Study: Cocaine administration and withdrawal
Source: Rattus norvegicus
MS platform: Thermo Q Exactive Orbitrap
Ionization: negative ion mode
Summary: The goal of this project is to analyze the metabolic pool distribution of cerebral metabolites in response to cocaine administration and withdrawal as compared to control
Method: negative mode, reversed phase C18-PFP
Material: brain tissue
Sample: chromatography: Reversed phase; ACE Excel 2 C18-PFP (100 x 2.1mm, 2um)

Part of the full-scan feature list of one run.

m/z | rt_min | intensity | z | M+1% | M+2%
897.1 | 5.31 | 2.3e4 | - | - | -
831.6 | 5.31 | 2.1e4 | - | - | -
510.6 | 5.31 | 2.0e4 | - | - | -
942.6 | 5.31 | 1.4e4 | - | - | -
627.0 | 5.31 | 1.3e4 | - | - | -
341.3 | 5.31 | 1.2e4 | - | - | -
473.6 | 5.31 | 1.0e4 | - | - | -
507.3 | 5.31 | 9.8e3 | - | - | -
109.0 | 5.31 | 6.2e3 | - | - | -
516.4 | 5.32 | 3.2e4 | - | - | -
446.5 | 5.32 | 3.2e4 | - | - | -
582.9 | 5.32 | 2.9e4 | - | - | -
481.7 | 5.32 | 2.6e4 | - | - | -
848.6 | 5.32 | 2.5e4 | - | - | -
895.2 | 5.32 | 2.1e4 | - | - | -
728.8 | 5.32 | 2.0e4 | - | - | -
233.2 | 5.32 | 1.4e4 | - | - | -
844.3 | 5.32 | 1.2e4 | - | - | -
652.8 | 5.32 | 1.2e4 | - | - | -
807.2 | 5.32 | 1.1e4 | - | - | -
973.2 | 5.32 | 1.0e4 | - | - | -
466.3 | 5.32 | 9.2e3 | - | - | -
762.6 | 5.32 | 6.3e3 | - | - | -
747.5 | 5.32 | 3.5e4 | - | - | -
946.3 | 5.32 | 3.3e4 | - | - | -
348.2 | 5.32 | 2.7e4 | - | - | -
893.4 | 5.32 | 2.6e4 | - | - | -
369.2 | 5.32 | 2.0e4 | - | - | -
838.2 | 5.32 | 1.9e4 | - | - | -
826.5 | 5.32 | 1.9e4 | - | - | -
657.8 | 5.32 | 1.8e4 | - | - | -
101.0 | 5.32 | 1.8e4 | - | - | -
219.2 | 5.32 | 1.7e4 | - | - | -
669.2 | 5.32 | 1.6e4 | - | - | -
673.7 | 5.32 | 1.5e4 | - | - | -
413.4 | 5.32 | 1.5e4 | - | - | -
679.1 | 5.32 | 1.4e4 | - | - | -
668.1 | 5.32 | 1.1e4 | - | - | -
733.3 | 5.32 | 9.9e3 | - | - | -
270.2 | 5.32 | 9.3e3 | - | - | -
459.4 | 5.32 | 8.3e3 | - | - | -
718.5 | 5.33 | 2.6e4 | - | - | -
839.0 | 5.33 | 2.4e4 | - | - | -
744.4 | 5.33 | 2.4e4 | - | - | -
184.1 | 5.33 | 2.2e4 | - | - | -
635.5 | 5.33 | 1.9e4 | - | - | -
424.7 | 5.33 | 1.6e4 | - | - | -
980.7 | 5.33 | 1.3e4 | - | - | -
431.4 | 5.33 | 1.3e4 | - | - | -
328.3 | 5.33 | 1.0e4 | - | - | -
741.6 | 5.33 | 1.0e4 | - | - | -
448.5 | 5.33 | 1.0e4 | - | - | -
920.4 | 5.34 | 3.4e4 | - | - | -
835.6 | 5.34 | 3.4e4 | - | - | -
933.3 | 5.34 | 3.1e4 | - | - | -
720.7 | 5.34 | 3.0e4 | - | - | -
415.1 | 5.34 | 2.9e4 | - | - | -
661.8 | 5.34 | 2.9e4 | - | - | -
759.7 | 5.34 | 2.5e4 | - | - | -
609.4 | 5.34 | 2.4e4 | - | - | -
296.4 | 5.34 | 2.2e4 | - | - | -
761.3 | 5.34 | 2.0e4 | - | - | -
419.5 | 5.34 | 2.0e4 | - | - | -
740.3 | 5.34 | 1.9e4 | - | - | -
157.4 | 5.34 | 1.9e4 | - | - | -
411.2 | 5.34 | 1.9e4 | - | - | -
535.0 | 5.34 | 1.7e4 | - | - | -
871.6 | 5.34 | 1.6e4 | - | - | -
95.0 | 5.34 | 1.2e4 | - | - | -
155.2 | 5.34 | 1.0e4 | - | - | -
676.1 | 5.34 | 9.3e3 | - | - | -
289.4 | 5.34 | 3.6e4 | - | - | -
307.4 | 5.34 | 3.3e4 | - | - | -
171.1 | 5.34 | 2.8e4 | - | - | -
868.4 | 5.34 | 2.5e4 | - | - | -
527.2 | 5.34 | 2.2e4 | - | - | -
894.3 | 5.34 | 2.2e4 | - | - | -
678.2 | 5.34 | 2.1e4 | - | - | -
586.7 | 5.34 | 1.9e4 | - | - | -
483.8 | 5.34 | 1.8e4 | - | - | -
848.2 | 5.34 | 1.3e4 | - | - | -
710.6 | 5.34 | 1.3e4 | - | - | -
344.1 | 5.34 | 1.2e4 | - | - | -
684.7 | 5.35 | 3.1e4 | 1 | 68 | -
900.3 | 5.35 | 3.1e4 | - | - | -
656.9 | 5.35 | 2.9e4 | - | - | -
677.4 | 5.35 | 2.5e4 | - | - | -
985.5 | 5.35 | 2.3e4 | - | - | -
441.4 | 5.35 | 1.9e4 | - | - | -
975.8 | 5.35 | 1.9e4 | - | - | -
497.2 | 5.35 | 1.5e4 | - | - | -
121.0 | 5.35 | 1.5e4 | - | - | -
141.1 | 5.35 | 1.1e4 | - | - | -
688.6 | 5.35 | 3.6e4 | - | - | -
493.5 | 5.35 | 3.1e4 | - | - | -
271.3 | 5.35 | 2.8e4 | - | - | -
600.3 | 5.35 | 1.9e4 | - | - | -
971.8 | 5.35 | 1.6e4 | - | - | -
722.5 | 5.35 | 1.6e4 | - | - | -
423.4 | 5.35 | 1.1e4 | - | - | -
776.8 | 5.35 | 1.0e4 | - | - | -
566.6 | 5.35 | 9.7e3 | - | - | -
167.1 | 5.37 | 6.1e3 | - | - | -
904.4 | 5.37 | 3.4e4 | - | - | -
967.0 | 5.37 | 2.5e4 | - | - | -
785.1 | 5.37 | 2.4e4 | - | - | -
115.1 | 5.37 | 2.0e4 | - | - | -
837.4 | 5.37 | 1.9e4 | - | - | -
864.0 | 5.37 | 1.8e4 | 1 | 58 | -
922.4 | 5.37 | 1.3e4 | - | - | -
944.6 | 5.37 | 1.3e4 | - | - | -
903.3 | 5.38 | 3.3e4 | - | - | -
657.5 | 5.38 | 3.2e4 | - | - | -
373.3 | 5.38 | 2.9e4 | - | - | -
662.5 | 5.38 | 2.6e4 | - | - | -
786.5 | 5.38 | 2.4e4 | - | - | -
568.8 | 5.38 | 1.7e4 | - | - | -
273.3 | 5.38 | 1.7e4 | - | - | -
398.6 | 5.38 | 1.7e4 | - | - | -
364.2 | 5.38 | 1.6e4 | - | - | -
323.2 | 5.38 | 1.6e4 | - | - | -
545.2 | 5.38 | 1.5e4 | - | - | -
883.5 | 5.38 | 1.4e4 | - | - | -
767.9 | 5.38 | 1.2e4 | - | - | -
867.5 | 5.38 | 1.1e4 | - | - | -
307.5 | 5.38 | 9.6e3 | - | - | -
612.1 | 5.39 | 3.4e4 | - | - | -
845.5 | 5.39 | 3.3e4 | - | - | -
622.5 | 5.39 | 3.3e4 | - | - | -
761.7 | 5.39 | 3.2e4 | - | - | -
518.9 | 5.39 | 3.1e4 | - | - | -
653.4 | 5.39 | 3.0e4 | - | - | -
423.0 | 5.39 | 3.0e4 | - | - | -
949.1 | 5.39 | 2.7e4 | - | - | -
365.1 | 5.39 | 2.4e4 | - | - | -
740.8 | 5.39 | 2.4e4 | - | - | -
641.3 | 5.39 | 2.4e4 | - | - | -
626.0 | 5.39 | 2.4e4 | - | - | -
418.5 | 5.39 | 2.2e4 | - | - | -
337.3 | 5.39 | 1.8e4 | - | - | -
832.6 | 5.39 | 1.8e4 | - | - | -
371.1 | 5.39 | 1.5e4 | - | - | -
501.7 | 5.39 | 1.3e4 | - | - | -
462.3 | 5.39 | 1.2e4 | - | - | -
665.4 | 5.39 | 1.1e4 | - | - | -
777.5 | 5.39 | 1.1e4 | - | - | -
834.3 | 5.39 | 8.9e3 | - | - | -
135.1 | 5.39 | 8.4e3 | - | - | -
104.8 | 5.39 | 7.0e3 | - | - | -
890.2 | 5.39 | 3.5e4 | - | - | -
687.7 | 5.39 | 3.4e4 | - | - | -
860.6 | 5.39 | 3.3e4 | - | - | -
725.0 | 5.39 | 3.1e4 | - | - | -
666.4 | 5.39 | 3.1e4 | 1 | 56 | -
611.3 | 5.39 | 3.0e4 | - | - | -
916.7 | 5.39 | 2.8e4 | - | - | -
745.5 | 5.39 | 2.8e4 | - | - | -
447.6 | 5.39 | 2.4e4 | - | - | -
189.2 | 5.39 | 1.9e4 | - | - | -
425.4 | 5.39 | 1.8e4 | - | - | -
920.2 | 5.39 | 1.6e4 | - | - | -
448.4 | 5.39 | 1.3e4 | - | - | -
515.4 | 5.39 | 1.1e4 | - | - | -
992.4 | 5.39 | 1.0e4 | - | - | -
553.3 | 5.39 | 9.3e3 | - | - | -
390.1 | 5.39 | 8.7e3 | - | - | -
979.4 | 5.39 | 7.5e3 | - | - | -
91.0 | 5.40 | 3.6e4 | - | - | -
571.4 | 5.40 | 3.5e4 | - | - | -
496.4 | 5.40 | 3.2e4 | - | - | -
765.7 | 5.40 | 2.4e4 | - | - | -
625.2 | 5.40 | 2.3e4 | - | - | -
392.8 | 5.40 | 2.1e4 | - | - | -
434.4 | 5.40 | 6.0e3 | - | - | -
923.5 | 5.41 | 1.6e4 | - | - | -
918.7 | 5.41 | 1.3e4 | - | - | -
966.0 | 5.41 | 1.1e4 | - | - | -
463.4 | 5.41 | 8.8e3 | - | - | -
85.0 | 5.41 | 8.3e3 | - | - | -
930.3 | 5.41 | 2.6e4 | - | - | -
775.4 | 5.41 | 2.5e4 | - | - | -
199.2 | 5.41 | 2.1e4 | - | - | -
509.3 | 5.41 | 1.7e4 | - | - | -
801.0 | 5.41 | 1.7e4 | - | - | -
478.4 | 5.41 | 1.3e4 | - | - | -
847.7 | 5.41 | 1.2e4 | - | - | -
961.1 | 5.41 | 1.1e4 | - | - | -
681.9 | 5.42 | 2.7e4 | - | - | -
715.9 | 5.42 | 1.9e4 | - | - | -
675.9 | 5.42 | 1.7e4 | - | - | -
866.4 | 5.42 | 1.7e4 | - | - | -
184.1 | 5.42 | 1.4e4 | - | - | -
583.4 | 5.42 | 2.9e4 | - | - | -
409.4 | 5.42 | 2.6e4 | - | - | -
914.7 | 5.42 | 2.2e4 | - | - | -
417.4 | 5.42 | 2.1e4 | - | - | -
731.9 | 5.42 | 1.8e4 | 1 | 66 | -
404.4 | 5.42 | 1.4e4 | - | - | -
981.0 | 5.42 | 7.1e3 | - | - | -
692.5 | 5.43 | 3.5e4 | - | - | -
360.4 | 5.43 | 3.5e4 | 1 | 31 | -
911.1 | 5.43 | 3.4e4 | - | - | -
826.7 | 5.43 | 3.2e4 | - | - | -
129.0 | 5.43 | 3.0e4 | - | - | -
973.4 | 5.43 | 3.0e4 | - | - | -
682.4 | 5.43 | 2.8e4 | - | - | -
862.6 | 5.43 | 2.3e4 | - | - | -
627.7 | 5.43 | 2.2e4 | - | - | -
955.1 | 5.43 | 2.1e4 | - | - | -
721.5 | 5.43 | 2.1e4 | - | - | -
689.5 | 5.43 | 2.1e4 | - | - | -
112.9 | 5.43 | 2.0e4 | - | - | -
529.2 | 5.43 | 1.8e4 | - | - | -
757.2 | 5.43 | 1.5e4 | - | - | -
165.1 | 5.43 | 1.4e4 | - | - | -
758.4 | 5.43 | 1.3e4 | - | - | -
945.0 | 5.43 | 1.3e4 | - | - | -
421.2 | 5.43 | 1.2e4 | - | - | -
476.4 | 5.43 | 1.1e4 | - | - | -
868.0 | 5.43 | 1.1e4 | - | - | -
661.5 | 5.44 | 2.8e4 | - | - | -
519.6 | 5.44 | 2.5e4 | - | - | -
905.8 | 5.44 | 2.4e4 | - | - | -
842.4 | 5.44 | 2.2e4 | - | - | -
653.4 | 5.44 | 2.0e4 | - | - | -
407.4 | 5.44 | 2.0e4 | - | - | -
982.7 | 5.44 | 2.0e4 | - | - | -
298.3 | 5.44 | 2.0e4 | - | - | -
962.8 | 5.44 | 1.9e4 | - | - | -
972.7 | 5.44 | 1.8e4 | - | - | -
954.0 | 5.44 | 1.4e4 | - | - | -
436.2 | 5.44 | 1.4e4 | - | - | -
93.0 | 5.44 | 1.2e4 | - | - | -
197.1 | 5.44 | 1.0e4 | - | - | -
348.3 | 5.44 | 9.7e3 | - | - | -
215.1 | 5.44 | 6.9e3 | - | - | -
894.3 | 5.44 | 3.4e4 | - | - | -
859.7 | 5.44 | 3.3e4 | - | - | -
701.4 | 5.44 | 3.0e4 | - | - | -
693.3 | 5.44 | 2.9e4 | - | - | -
617.2 | 5.44 | 2.7e4 | - | - | -
806.0 | 5.44 | 2.5e4 | - | - | -
655.2 | 5.44 | 2.5e4 | - | - | -
729.6 | 5.44 | 2.2e4 | - | - | -
774.5 | 5.44 | 2.1e4 | - | - | -
719.6 | 5.44 | 1.9e4 | - | - | -
451.3 | 5.44 | 1.8e4 | - | - | -
169.3 | 5.44 | 1.4e4 | - | - | -
986.8 | 5.44 | 1.1e4 | - | - | -
459.5 | 5.45 | 3.3e4 | - | - | -
315.1 | 5.45 | 2.7e4 | - | - | -
861.8 | 5.45 | 2.7e4 | - | - | -
916.2 | 5.45 | 2.6e4 | - | - | -
921.4 | 5.45 | 1.8e4 | - | - | -
241.2 | 5.45 | 1.2e4 | - | - | -
687.6 | 5.46 | 2.3e4 | - | - | -
243.2 | 5.46 | 2.0e4 | - | - | -
710.5 | 5.46 | 1.2e4 | - | - | -
393.9 | 5.46 | 3.4e4 | - | - | -
677.0 | 5.46 | 3.2e4 | - | - | -
588.0 | 5.46 | 2.7e4 | 1 | 41 | -
762.9 | 5.46 | 2.4e4 | - | - | -
643.3 | 5.46 | 2.2e4 | - | - | -
652.5 | 5.46 | 2.2e4 | - | - | -
964.9 | 5.46 | 2.1e4 | - | - | -
239.2 | 5.46 | 2.0e4 | - | - | -
159.1 | 5.46 | 2.0e4 | - | - | -
87.1 | 5.46 | 1.0e4 | - | - | -
185.2 | 5.47 | 3.2e4 | - | - | -
919.0 | 5.47 | 3.1e4 | - | - | -
374.3 | 5.47 | 2.8e4 | - | - | -
833.0 | 5.47 | 2.1e4 | - | - | -
479.7 | 5.47 | 2.0e4 | - | - | -
223.3 | 5.47 | 1.9e4 | - | - | -
834.6 | 5.47 | 1.8e4 | - | - | -
355.4 | 5.47 | 1.8e4 | - | - | -
429.3 | 5.47 | 1.8e4 | - | - | -
663.8 | 5.47 | 1.7e4 | - | - | -
568.0 | 5.47 | 1.5e4 | - | - | -
265.3 | 5.47 | 1.3e4 | - | - | -
673.7 | 5.47 | 1.2e4 | - | - | -
183.2 | 5.47 | 1.0e4 | - | - | -
854.6 | 5.47 | 8.1e3 | - | - | -
956.1 | 5.47 | 8.1e3 | - | - | -
580.3 | 5.47 | 8.1e3 | - | - | -
161.1 | 5.47 | 6.9e3 | - | - | -
448.6 | 5.48 | 3.6e4 | - | - | -
427.3 | 5.48 | 2.5e4 | - | - | -
864.2 | 5.48 | 2.5e4 | - | - | -
969.2 | 5.48 | 2.1e4 | - | - | -
664.5 | 5.48 | 1.5e4 | - | - | -
397.2 | 5.48 | 1.5e4 | - | - | -
505.6 | 5.48 | 9.0e3 | - | - | -
431.4 | 5.48 | 6.8e3 | - | - | -
335.3 | 5.48 | 3.5e4 | - | - | -
987.9 | 5.48 | 2.9e4 | - | - | -
896.4 | 5.48 | 2.7e4 | - | - | -
978.8 | 5.48 | 2.5e4 | - | - | -
912.6 | 5.48 | 2.4e4 | - | - | -
871.6 | 5.48 | 2.0e4 | - | - | -
825.0 | 5.48 | 1.9e4 | - | - | -
553.0 | 5.48 | 1.8e4 | - | - | -
416.2 | 5.48 | 1.5e4 | - | - | -
557.6 | 5.48 | 1.2e4 | - | - | -
929.4 | 5.49 | 3.1e4 | - | - | -
89.0 | 5.49 | 2.3e4 | - | - | -
800.3 | 5.49 | 2.3e4 | - | - | -
863.5 | 5.49 | 1.8e4 | - | - | -
810.7 | 5.49 | 1.4e4 | - | - | -
714.8 | 5.49 | 1.2e4 | - | - | -
749.5 | 5.49 | 1.1e4 | - | - | -
388.6 | 5.49 | 1.1e4 | - | - | -
819.9 | 5.49 | 7.7e3 | - | - | -
621.6 | 5.50 | 2.9e4 | - | - | -
426.9 | 5.50 | 2.8e4 | - | - | -
720.6 | 5.50 | 2.5e4 | - | - | -
620.1 | 5.50 | 2.1e4 | - | - | -
184.1 | 5.50 | 2.0e4 | - | - | -
681.9 | 5.50 | 1.9e4 | - | - | -
607.3 | 5.50 | 1.5e4 | - | - | -
600.7 | 5.50 | 1.4e4 | - | - | -
630.6 | 5.50 | 1.4e4 | - | - | -
953.1 | 5.50 | 1.2e4 | - | - | -
396.3 | 5.50 | 8.1e3 | - | - | -
181.1 | 5.50 | 6.7e3 | - | - | -
301.4 | 5.50 | 3.5e4 | - | - | -
849.4 | 5.50 | 3.0e4 | 1 | 83 | -
912.2 | 5.50 | 3.0e4 | - | - | -
621.9 | 5.50 | 2.0e4 | - | - | -
311.3 | 5.50 | 1.9e4 | - | - | -
762.6 | 5.50 | 1.9e4 | 1 | 27 | -
922.4 | 5.50 | 1.5e4 | - | - | -
719.8 | 5.50 | 1.4e4 | - | - | -
683.1 | 5.50 | 1.4e4 | - | - | -
172.9 | 5.50 | 1.3e4 | - | - | -
324.2 | 5.50 | 1.1e4 | - | - | -
712.6 | 5.50 | 1.1e4 | - | - | -
638.5 | 5.50 | 1.1e4 | - | - | -
574.7 | 5.50 | 1.1e4 | - | - | -
847.7 | 5.50 | 1.0e4 | - | - | -
321.3 | 5.50 | 1.0e4 | - | - | -
545.4 | 5.50 | 8.4e3 | - | - | -
425.4 | 5.50 | 7.7e3 | - | - | -
824.5 | 5.50 | 7.2e3 | - | - | -
747.6 | 5.50 | 7.0e3 | - | - | -
485.4 | 5.50 | 6.7e3 | - | - | -
413.2 | 5.50 | 6.1e3 | - | - | -
408.0 | 5.50 | 5.8e3 | - | - | -
489.8 | 5.50 | 5.4e3 | - | - | -
954.2 | 5.51 | 1.7e4 | - | - | -
653.6 | 5.51 | 1.6e4 | - | - | -
805.5 | 5.51 | 1.2e4 | - | - | -
787.8 | 5.51 | 7.4e3 | - | - | -
813.1 | 5.51 | 6.6e3 | - | - | -
863.2 | 5.52 | 2.6e4 | - | - | -
500.4 | 5.52 | 2.6e4 | - | - | -
577.1 | 5.52 | 1.7e4 | - | - | -
894.7 | 5.52 | 1.6e4 | - | - | -
729.7 | 5.52 | 1.6e4 | - | - | -
926.3 | 5.52 | 1.5e4 | 1 | 63 | -
555.7 | 5.52 | 1.4e4 | 1 | 54 | -
606.2 | 5.52 | 1.1e4 | - | - | -
741.6 | 5.52 | 1.1e4 | - | - | -
856.9 | 5.52 | 1.1e4 | - | - | -
639.2 | 5.52 | 1.0e4 | - | - | -
664.8 | 5.52 | 9.8e3 | - | - | -
998.2 | 5.52 | 8.8e3 | - | - | -
626.1 | 5.52 | 8.7e3 | - | - | -
221.2 | 5.52 | 8.3e3 | - | - | -
704.4 | 5.52 | 7.2e3 | - | - | -
726.5 | 5.52 | 6.9e3 | - | - | -
680.6 | 5.52 | 3.3e4 | - | - | -
761.6 | 5.52 | 3.1e4 | - | - | -
691.6 | 5.52 | 2.2e4 | - | - | -
923.4 | 5.52 | 1.8e4 | - | - | -
979.3 | 5.52 | 1.7e4 | - | - | -
534.2 | 5.52 | 1.7e4 | - | - | -
970.7 | 5.52 | 1.4e4 | 1 | 77 | -
383.3 | 5.52 | 1.4e4 | - | - | -
185.0 | 5.52 | 1.2e4 | - | - | -
748.7 | 5.52 | 9.9e3 | - | - | -
316.1 | 5.52 | 9.5e3 | - | - | -
991.9 | 5.52 | 8.8e3 | - | - | -
809.0 | 5.52 | 7.9e3 | - | - | -
820.3 | 5.52 | 7.3e3 | - | - | -
539.7 | 5.52 | 6.5e3 | - | - | -
775.6 | 5.52 | 6.3e3 | - | - | -
254.3 | 5.53 | 1.4e4 | - | - | -
988.9 | 5.53 | 1.1e4 | - | - | -
806.7 | 5.53 | 1.0e4 | - | - | -
700.5 | 5.53 | 9.9e3 | - | - | -
605.1 | 5.53 | 9.8e3 | - | - | -
866.2 | 5.53 | 9.5e3 | 1 | 50 | -
250.9 | 5.53 | 8.9e3 | - | - | -
435.4 | 5.53 | 7.6e3 | - | - | -
197.0 | 5.53 | 6.1e3 | - | - | -
608.5 | 5.53 | 5.8e3 | - | - | -
826.6 | 5.54 | 3.1e4 | - | - | -
900.2 | 5.54 | 2.8e4 | - | - | -
280.4 | 5.54 | 1.9e4 | - | - | -
